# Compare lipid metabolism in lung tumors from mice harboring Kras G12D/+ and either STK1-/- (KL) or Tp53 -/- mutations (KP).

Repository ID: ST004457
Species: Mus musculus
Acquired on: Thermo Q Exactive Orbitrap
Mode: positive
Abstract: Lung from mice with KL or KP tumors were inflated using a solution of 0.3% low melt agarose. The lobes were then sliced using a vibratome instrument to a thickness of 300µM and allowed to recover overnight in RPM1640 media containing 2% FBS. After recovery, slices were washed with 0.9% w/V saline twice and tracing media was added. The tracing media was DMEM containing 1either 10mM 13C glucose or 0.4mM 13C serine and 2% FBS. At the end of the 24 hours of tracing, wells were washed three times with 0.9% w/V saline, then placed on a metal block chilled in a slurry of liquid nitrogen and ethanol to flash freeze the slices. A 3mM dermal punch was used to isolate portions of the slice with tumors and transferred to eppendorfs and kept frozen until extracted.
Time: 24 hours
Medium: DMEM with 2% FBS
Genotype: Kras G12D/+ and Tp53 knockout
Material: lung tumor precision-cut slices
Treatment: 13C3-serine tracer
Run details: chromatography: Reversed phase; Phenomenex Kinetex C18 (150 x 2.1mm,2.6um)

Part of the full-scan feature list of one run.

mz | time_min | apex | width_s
818.664 | 14.27 | 5.6e6 | 9
612.608 | 14.27 | 4.0e6 | 6
909.810 | 14.27 | 3.9e6 | 20
622.578 | 14.27 | 3.8e6 | 6
686.585 | 14.27 | 3.7e6 | 5
571.549 | 14.27 | 2.6e6 | 6
708.680 | 14.27 | 1.5e6 | 7
951.742 | 14.27 | 7.6e5 | 18
864.729 | 14.27 | 7.2e5 | 4
1296.252 | 14.28 | 8.0e6 | 5
553.519 | 14.28 | 5.6e6 | 6
576.505 | 14.29 | 1.2e6 | 6
1575.364 | 14.29 | 8.5e5 | 6
829.688 | 14.29 | 8.2e5 | 16
570.546 | 14.30 | 7.1e6 | 6
707.677 | 14.30 | 2.7e6 | 13
820.670 | 14.30 | 7.0e5 | 10
654.667 | 14.30 | 3.6e6 | 10
810.639 | 14.31 | 7.2e5 | 8
624.557 | 14.31 | 6.7e5 | 6
617.550 | 14.33 | 6.6e5 | 7
817.723 | 14.34 | 6.6e6 | 4
908.807 | 14.34 | 5.5e6 | 21
802.633 | 14.34 | 4.6e6 | 11
836.696 | 14.34 | 3.8e6 | 6
652.660 | 14.34 | 3.5e6 | 6
653.663 | 14.34 | 3.3e6 | 5
1267.151 | 14.34 | 1.2e6 | 6
927.742 | 14.35 | 3.6e6 | 16
940.739 | 14.35 | 1.5e6 | 19
790.692 | 14.35 | 1.2e6 | 10
671.575 | 14.35 | 1.0e6 | 12
771.648 | 14.35 | 8.0e5 | 11
597.546 | 14.36 | 3.4e6 | 5
956.807 | 14.36 | 1.7e6 | 17
919.849 | 14.36 | 6.4e6 | 18
852.685 | 14.37 | 2.4e6 | 9
858.738 | 14.37 | 1.6e6 | 6
902.761 | 14.37 | 1.1e6 | 10
736.754 | 14.37 | 8.6e5 | 9
